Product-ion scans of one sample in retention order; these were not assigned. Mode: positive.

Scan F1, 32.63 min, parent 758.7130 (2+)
58.065 <11>, 74.096 <100>, 105.070 <25>, 117.069 <6>, 131.086 <7>,
341.354 <3>, 355.299 <8>, 367.297 <4>, 384.325 <41>, 386.340 <11>,
401.352 <19>, 414.372 <32>, 431.398 <7>

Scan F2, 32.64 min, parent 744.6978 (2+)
59.060 <11>, 60.056 <8>, 60.081 <14>, 105.070 <45>, 117.070 <8>,
122.096 <5>, 131.085 <11>, 145.100 <4>, 355.299 <10>, 367.300 <3>,
382.310 <4>, 384.325 <57>, 386.341 <100>, 399.336 <4>, 401.352 <36>,
403.366 <26>, 414.373 <4>, 417.346 <4>, 667.611 <9>

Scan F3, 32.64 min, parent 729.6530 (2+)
95.085 <3>, 105.070 <45>, 117.070 <21>, 120.080 <3>, 122.096 <7>,
131.085 <29>, 145.101 <7>, 187.148 <4>, 201.163 <4>, 215.179 <4>,
355.300 <13>, 367.299 <6>, 383.329 <6>, 384.325 <100>, 385.328 <17>,
386.341 <44>, 387.343 <7>, 401.351 <45>, 402.355 <5>, 403.368 <10>,
412.357 <65>, 429.383 <29>, 667.608 <3>, 693.629 <8>

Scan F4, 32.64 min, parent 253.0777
96.081 <4>, 108.926 <100>, 126.937 <26>, 132.963 <32>, 150.973 <7>,
168.984 <77>, 211.031 <12>

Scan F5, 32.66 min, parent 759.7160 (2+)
58.065 <7>, 59.061 <100>, 61.382 <4>, 65.840 <3>, 74.096 <72>,
92.581 <4>, 95.973 <3>, 97.076 <7>, 105.070 <16>, 117.070 <4>,
122.097 <5>, 122.518 <4>, 125.147 <4>, 131.085 <6>, 174.381 <4>,
184.905 <4>, 292.498 <4>, 367.839 <4>, 384.326 <22>, 385.330 <20>,
401.352 <16>, 402.356 <10>, 414.372 <16>, 415.373 <11>, 432.401 <6>,
495.753 <4>, 662.487 <5>

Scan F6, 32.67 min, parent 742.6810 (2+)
52.203 <5>, 53.805 <4>, 53.879 <5>, 58.065 <93>, 59.531 <5>,
60.056 <8>, 60.316 <5>, 64.108 <5>, 65.777 <5>, 70.024 <5>,
74.096 <19>, 76.896 <5>, 84.271 <5>, 89.045 <6>, 105.070 <46>,
117.070 <8>, 118.790 <6>, 119.173 <6>, 121.494 <5>, 126.257 <6>,
131.086 <8>, 235.519 <7>, 264.282 <6>, 339.635 <7>, 384.326 <70>,
386.341 <100>, 401.352 <22>, 403.367 <17>, 414.371 <10>

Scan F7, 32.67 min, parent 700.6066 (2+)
59.049 <8>, 78.132 <7>, 81.070 <9>, 97.065 <8>, 105.070 <100>,
106.073 <7>, 106.096 <7>, 115.021 <10>, 117.070 <21>, 117.866 <7>,
120.916 <7>, 121.049 <8>, 122.096 <29>, 131.085 <21>, 131.524 <8>,
132.090 <8>, 143.016 <17>, 145.101 <13>, 177.034 <8>, 355.295 <12>,
355.902 <7>, 356.303 <13>, 358.308 <9>, 382.312 <12>, 383.313 <16>,
384.325 <72>, 385.330 <60>, 386.341 <57>, 399.338 <15>, 400.350 <16>,
401.356 <31>, 402.354 <19>, 417.343 <9>, 440.935 <8>, 664.583 <11>,
682.594 <14>

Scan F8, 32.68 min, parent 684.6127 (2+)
67.299 <4>, 83.085 <5>, 95.085 <7>, 100.112 <31>, 101.115 <18>,
105.070 <58>, 106.073 <12>, 109.101 <6>, 117.070 <24>, 118.050 <6>,
122.097 <6>, 131.085 <29>, 132.089 <8>, 145.102 <17>, 146.105 <5>,
159.117 <5>, 173.133 <5>, 195.314 <5>, 215.178 <5>, 278.370 <4>,
355.299 <13>, 356.302 <17>, 365.361 <11>, 366.362 <10>, 367.297 <5>,
368.302 <8>, 381.384 <12>, 382.387 <36>, 383.391 <36>, 384.326 <85>,
384.392 <15>, 385.328 <100>, 386.342 <21>, 401.352 <23>, 402.356 <37>,
648.639 <58>

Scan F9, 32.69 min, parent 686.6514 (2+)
105.070 <90>, 106.073 <18>, 117.070 <12>, 122.097 <10>, 131.085 <18>,
132.089 <6>, 145.101 <7>, 159.117 <3>, 355.297 <6>, 356.302 <7>,
384.325 <35>, 385.329 <55>, 386.341 <87>, 387.344 <100>, 401.352 <9>,
402.355 <16>, 403.367 <13>, 404.372 <18>, 668.610 <3>

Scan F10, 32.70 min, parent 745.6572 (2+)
59.049 <4>, 59.061 <5>, 60.056 <6>, 60.081 <10>, 91.054 <3>,
91.998 <4>, 105.070 <40>, 106.073 <5>, 117.070 <9>, 122.096 <7>,
123.117 <3>, 131.086 <15>, 145.100 <5>, 159.117 <4>, 173.133 <4>,
355.301 <14>, 367.297 <5>, 384.275 <5>, 384.326 <100>, 385.329 <26>,
386.342 <35>, 387.345 <37>, 401.353 <54>, 402.357 <12>, 403.366 <7>,
404.371 <8>, 665.597 <18>, 668.618 <4>

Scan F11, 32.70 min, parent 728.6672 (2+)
55.176 <4>, 56.846 <3>, 57.644 <4>, 60.081 <4>, 71.423 <4>,
77.672 <5>, 79.346 <4>, 88.894 <5>, 105.070 <43>, 117.070 <16>,
122.096 <6>, 127.814 <5>, 131.086 <23>, 143.086 <6>, 170.761 <4>,
273.797 <5>, 275.960 <5>, 355.298 <14>, 384.325 <100>, 386.341 <43>,
401.352 <57>, 471.362 <5>, 471.922 <5>, 484.484 <6>, 665.593 <8>,
696.246 <5>, 736.657 <5>

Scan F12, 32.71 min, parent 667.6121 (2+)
81.070 <6>, 83.086 <5>, 100.112 <48>, 101.115 <14>, 105.070 <92>,
117.069 <13>, 117.138 <9>, 118.142 <3>, 122.096 <10>, 131.085 <17>,
145.102 <5>, 159.117 <4>, 173.134 <3>, 355.297 <10>, 365.360 <6>,
366.367 <8>, 367.374 <7>, 368.380 <7>, 381.383 <14>, 382.387 <33>,
383.393 <33>, 384.326 <47>, 384.401 <31>, 385.406 <17>, 386.341 <100>,
401.352 <5>, 403.369 <5>, 649.650 <44>

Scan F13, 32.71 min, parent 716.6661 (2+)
60.081 <4>, 95.085 <3>, 105.070 <56>, 117.070 <9>, 122.096 <10>,
131.086 <10>, 145.101 <5>, 201.163 <3>, 355.300 <8>, 358.310 <18>,
367.297 <3>, 372.327 <6>, 375.336 <5>, 384.326 <78>, 386.341 <100>,
387.344 <9>, 388.347 <3>, 401.352 <34>, 403.366 <27>, 667.609 <8>

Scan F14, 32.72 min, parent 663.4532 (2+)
57.070 <5>, 100.112 <31>, 117.138 <7>, 327.078 <4>, 364.357 <12>,
381.383 <63>, 383.140 <17>, 439.202 <57>, 483.018 <3>, 495.265 <100>,
551.327 <39>, 607.393 <11>, 645.627 <24>

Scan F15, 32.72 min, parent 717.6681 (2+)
81.070 <4>, 95.085 <4>, 105.070 <92>, 106.073 <5>, 109.101 <3>,
117.069 <16>, 120.081 <6>, 122.096 <17>, 131.085 <24>, 143.085 <4>,
145.101 <10>, 159.117 <5>, 173.132 <4>, 183.116 <4>, 187.149 <6>,
355.299 <11>, 358.306 <5>, 359.313 <7>, 365.282 <4>, 367.300 <5>,
372.326 <28>, 382.310 <22>, 384.325 <100>, 385.328 <32>, 386.341 <25>,
387.344 <36>, 399.336 <26>, 400.321 <16>, 401.352 <48>, 402.354 <14>,
403.367 <8>, 404.370 <10>, 417.346 <28>, 663.580 <12>, 668.619 <5>,
681.592 <6>

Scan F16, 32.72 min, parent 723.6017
59.049 <2>, 59.060 <3>, 88.946 <1>, 91.997 <2>, 116.009 <1>,
117.991 <1>, 143.960 <1>, 207.044 <1>, 214.801 <1>, 313.189 <1>,
361.298 <1>, 471.792 <2>, 495.265 <4>, 555.642 <1>, 664.083 <1>,
723.598 <100>

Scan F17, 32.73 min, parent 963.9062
100.112 <38>, 117.138 <5>, 364.356 <21>, 381.383 <100>, 645.628 <82>

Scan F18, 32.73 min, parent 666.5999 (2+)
55.054 <3>, 83.086 <7>, 100.112 <100>, 101.115 <18>, 117.138 <19>,
118.142 <3>, 364.357 <13>, 365.360 <16>, 366.372 <11>, 367.376 <15>,
381.383 <49>, 382.386 <63>, 383.399 <52>, 384.402 <62>, 385.328 <4>,
648.646 <79>

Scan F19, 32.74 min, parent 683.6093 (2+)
81.070 <3>, 100.112 <59>, 101.115 <13>, 105.070 <34>, 109.101 <4>,
117.069 <14>, 117.138 <10>, 118.142 <4>, 122.096 <4>, 131.085 <21>,
145.101 <10>, 159.117 <5>, 173.132 <3>, 187.148 <4>, 201.164 <3>,
215.179 <3>, 355.300 <15>, 364.357 <8>, 365.360 <15>, 366.363 <11>,
367.301 <3>, 381.383 <36>, 382.387 <80>, 383.389 <56>, 384.325 <100>,
386.340 <5>, 401.351 <27>, 645.626 <3>, 647.635 <73>

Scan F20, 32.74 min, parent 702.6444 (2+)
95.085 <4>, 105.070 <36>, 106.073 <8>, 117.070 <21>, 118.073 <4>,
122.096 <5>, 131.085 <24>, 132.089 <6>, 143.085 <3>, 145.101 <8>,
146.104 <3>, 171.117 <3>, 173.132 <6>, 187.148 <5>, 201.164 <4>,
215.179 <4>, 355.300 <11>, 356.302 <11>, 358.309 <10>, 367.298 <5>,
368.301 <5>, 384.325 <70>, 385.329 <100>, 401.352 <31>, 402.356 <42>,
666.599 <11>

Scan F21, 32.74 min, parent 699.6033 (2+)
85.102 <4>, 86.734 <4>, 95.085 <4>, 105.001 <5>, 105.070 <68>,
117.070 <18>, 122.096 <18>, 131.085 <17>, 143.085 <5>, 145.101 <5>,
155.085 <4>, 157.101 <6>, 159.117 <8>, 169.102 <5>, 171.116 <5>,
183.117 <5>, 185.132 <5>, 243.212 <5>, 353.283 <8>, 355.299 <15>,
365.284 <4>, 367.300 <7>, 382.309 <40>, 384.325 <100>, 386.344 <7>,
399.336 <32>, 400.319 <13>, 400.365 <20>, 401.352 <49>, 405.769 <4>,
406.798 <4>, 417.344 <19>, 470.089 <4>, 631.179 <4>, 663.580 <14>,
681.588 <9>

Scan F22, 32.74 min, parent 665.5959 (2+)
83.086 <5>, 100.112 <92>, 117.138 <21>, 364.357 <23>, 366.372 <23>,
381.383 <93>, 383.399 <100>, 384.326 <5>, 647.643 <74>

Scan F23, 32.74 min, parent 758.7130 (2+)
58.065 <10>, 74.096 <100>, 105.070 <25>, 117.070 <4>, 122.096 <5>,
131.085 <7>, 226.286 <3>, 355.297 <6>, 384.326 <43>, 386.341 <14>,
401.352 <18>, 403.366 <5>, 412.356 <3>, 414.373 <34>, 431.396 <8>

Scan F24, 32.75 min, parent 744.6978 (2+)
59.049 <3>, 59.061 <11>, 60.056 <5>, 60.081 <18>, 105.070 <51>,
117.070 <9>, 122.096 <7>, 131.085 <12>, 145.101 <5>, 355.299 <12>,
367.300 <5>, 384.325 <66>, 386.341 <100>, 399.338 <6>, 400.361 <3>,
401.351 <31>, 403.366 <19>, 667.613 <8>

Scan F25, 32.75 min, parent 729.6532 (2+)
71.050 <3>, 91.054 <5>, 93.583 <3>, 95.086 <4>, 105.070 <68>,
109.101 <4>, 117.070 <35>, 120.680 <4>, 122.096 <12>, 123.117 <5>,
131.085 <39>, 143.085 <5>, 145.101 <14>, 159.116 <6>, 171.117 <4>,
173.132 <5>, 201.164 <7>, 294.111 <4>, 355.298 <15>, 356.292 <4>,
367.297 <4>, 383.328 <10>, 384.325 <100>, 385.328 <21>, 386.341 <53>,
387.344 <8>, 387.878 <4>, 395.330 <5>, 401.352 <52>, 402.352 <11>,
403.368 <12>, 412.357 <81>, 429.384 <28>, 483.174 <4>, 667.609 <5>,
693.625 <10>

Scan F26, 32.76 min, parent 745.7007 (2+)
60.081 <9>, 95.085 <3>, 105.070 <34>, 106.073 <5>, 117.070 <11>,
122.096 <9>, 131.086 <11>, 145.101 <4>, 201.163 <4>, 355.298 <10>,
367.297 <6>, 384.325 <100>, 385.329 <26>, 386.341 <34>, 387.344 <34>,
401.352 <62>, 402.354 <13>, 403.367 <11>, 404.370 <12>, 665.594 <18>,
668.611 <6>

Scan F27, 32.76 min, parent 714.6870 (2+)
58.065 <3>, 105.070 <58>, 106.073 <4>, 117.070 <5>, 122.096 <6>,
131.086 <6>, 358.309 <3>, 384.326 <21>, 385.329 <12>, 386.341 <100>,
387.342 <5>, 401.352 <5>, 402.355 <4>, 403.367 <20>, 414.373 <28>,
415.376 <37>, 432.402 <4>

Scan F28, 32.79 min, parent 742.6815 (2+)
53.838 <5>, 54.209 <5>, 55.072 <5>, 56.961 <6>, 58.065 <87>,
60.081 <9>, 69.864 <6>, 73.534 <5>, 74.096 <20>, 77.543 <6>,
83.086 <8>, 84.203 <6>, 103.151 <7>, 103.566 <6>, 105.070 <36>,
117.070 <13>, 131.085 <10>, 145.102 <6>, 278.624 <7>, 355.298 <10>,
366.114 <7>, 384.327 <76>, 386.341 <100>, 401.352 <39>, 403.368 <18>,
414.377 <10>, 432.142 <7>, 557.496 <7>, 624.715 <7>, 662.202 <8>

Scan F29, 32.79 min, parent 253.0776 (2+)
96.080 <5>, 108.926 <100>, 126.937 <28>, 132.963 <28>, 150.973 <6>,
168.984 <81>, 211.031 <11>

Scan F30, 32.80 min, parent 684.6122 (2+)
95.086 <5>, 100.112 <29>, 101.115 <10>, 105.070 <61>, 106.073 <10>,
117.070 <29>, 117.139 <4>, 118.049 <5>, 122.096 <10>, 131.085 <39>,
132.089 <8>, 143.085 <6>, 145.101 <11>, 146.105 <4>, 155.086 <4>,
159.116 <5>, 215.181 <4>, 269.187 <4>, 355.298 <10>, 356.302 <11>,
365.360 <7>, 366.363 <11>, 367.364 <6>, 368.305 <5>, 381.381 <9>,
382.387 <39>, 383.389 <34>, 384.325 <72>, 384.393 <14>, 385.329 <100>,
386.339 <18>, 387.344 <4>, 401.351 <26>, 402.355 <34>, 621.173 <4>,
648.637 <38>

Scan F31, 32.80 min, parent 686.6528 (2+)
95.085 <5>, 105.070 <80>, 106.073 <15>, 117.070 <12>, 122.096 <9>,
131.085 <15>, 132.089 <5>, 145.101 <6>, 355.299 <5>, 356.302 <8>,
384.326 <36>, 385.329 <52>, 386.341 <80>, 387.345 <100>, 401.353 <9>,
402.356 <17>, 403.367 <13>, 404.371 <16>, 668.614 <4>

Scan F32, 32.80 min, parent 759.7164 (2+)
58.065 <5>, 59.061 <100>, 71.647 <3>, 74.096 <73>, 75.100 <7>,
105.070 <18>, 106.074 <3>, 117.070 <7>, 126.396 <4>, 126.861 <3>,
131.086 <5>, 236.687 <4>, 252.710 <3>, 269.232 <4>, 300.641 <4>,
355.300 <7>, 378.657 <4>, 384.326 <17>, 385.328 <18>, 401.351 <6>,
402.354 <10>, 414.370 <10>, 415.376 <15>, 432.403 <5>, 549.222 <4>

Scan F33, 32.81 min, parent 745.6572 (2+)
59.049 <4>, 59.060 <6>, 60.056 <6>, 60.081 <7>, 105.070 <42>,
106.073 <5>, 117.070 <13>, 122.096 <7>, 131.086 <16>, 143.086 <4>,
145.101 <8>, 173.133 <4>, 201.164 <3>, 355.299 <15>, 367.300 <3>,
384.326 <100>, 385.328 <30>, 386.342 <31>, 387.345 <38>, 401.353 <62>,
402.357 <12>, 403.366 <8>, 404.370 <10>, 554.949 <4>, 665.597 <22>,
668.615 <6>

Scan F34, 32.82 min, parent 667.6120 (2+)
95.085 <5>, 100.112 <47>, 101.115 <15>, 105.070 <84>, 109.101 <4>,
117.070 <13>, 117.138 <9>, 122.096 <11>, 131.086 <16>, 143.086 <4>,
145.101 <8>, 159.117 <4>, 355.298 <9>, 365.361 <10>, 366.365 <7>,
367.375 <10>, 368.380 <3>, 381.382 <14>, 382.386 <30>, 383.392 <29>,
384.326 <39>, 384.401 <32>, 385.406 <22>, 386.341 <100>, 401.350 <4>,
403.364 <4>, 649.650 <44>

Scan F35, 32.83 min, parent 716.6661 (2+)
59.049 <5>, 60.081 <3>, 105.070 <58>, 106.073 <3>, 117.070 <11>,
122.096 <9>, 131.085 <12>, 145.101 <5>, 355.299 <9>, 358.310 <25>,
372.324 <4>, 375.333 <5>, 384.326 <73>, 385.325 <4>, 386.341 <100>,
387.343 <5>, 388.351 <4>, 401.353 <32>, 403.367 <27>, 639.575 <3>,
667.612 <10>

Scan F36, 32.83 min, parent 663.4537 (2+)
57.070 <7>, 100.112 <34>, 117.138 <7>, 364.357 <8>, 377.833 <3>,
381.384 <55>, 383.140 <22>, 439.203 <53>, 495.265 <100>, 551.328 <45>,
607.391 <5>, 645.630 <18>

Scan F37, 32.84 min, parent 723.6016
59.049 <3>, 59.061 <3>, 68.079 <1>, 91.991 <1>, 127.893 <1>,
132.132 <1>, 242.738 <1>, 495.268 <2>, 528.595 <1>, 721.092 <1>,
723.600 <100>

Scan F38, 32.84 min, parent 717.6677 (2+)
95.086 <5>, 105.070 <93>, 106.073 <7>, 109.101 <5>, 117.070 <19>,
121.101 <5>, 122.096 <21>, 131.085 <24>, 143.085 <6>, 145.101 <11>,
157.101 <4>, 159.116 <6>, 171.117 <4>, 355.299 <15>, 356.301 <5>,
358.308 <7>, 359.313 <9>, 365.281 <5>, 367.297 <5>, 372.326 <23>,
376.339 <5>, 382.310 <19>, 384.325 <100>, 385.329 <30>, 386.340 <30>,
387.344 <42>, 399.338 <21>, 400.321 <18>, 401.352 <38>, 402.354 <15>,
403.367 <9>, 404.369 <8>, 417.346 <22>, 663.579 <9>, 668.607 <6>,
681.591 <6>

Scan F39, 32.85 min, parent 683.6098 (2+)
83.085 <3>, 100.112 <47>, 101.115 <14>, 105.070 <30>, 117.070 <14>,
117.138 <10>, 118.142 <3>, 131.085 <23>, 143.085 <4>, 145.101 <8>,
159.117 <4>, 173.132 <3>, 201.164 <5>, 355.299 <15>, 364.356 <7>,
365.360 <19>, 366.363 <10>, 367.297 <3>, 381.383 <32>, 382.387 <70>,
383.389 <50>, 384.325 <100>, 386.341 <3>, 401.352 <32>, 647.634 <74>,
647.745 <4>

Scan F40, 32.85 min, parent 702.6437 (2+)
95.085 <4>, 105.070 <35>, 106.073 <5>, 117.070 <21>, 118.073 <5>,
122.096 <4>, 131.085 <28>, 132.089 <6>, 143.085 <4>, 145.101 <8>,
146.105 <3>, 173.133 <3>, 187.149 <4>, 201.163 <5>, 355.299 <11>,
356.303 <13>, 358.311 <11>, 367.299 <5>, 368.303 <5>, 384.326 <77>,
385.329 <100>, 401.352 <36>, 402.355 <47>, 666.600 <13>

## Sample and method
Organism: Homo sapiens
Acquired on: Thermo Q Exactive Orbitrap
This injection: time: 24 hours; strain: A549; material: lung cancer cells; genotype: wild type; method: reversed phase C30, positive mode; treatment: 13C3 serine tracer
Title: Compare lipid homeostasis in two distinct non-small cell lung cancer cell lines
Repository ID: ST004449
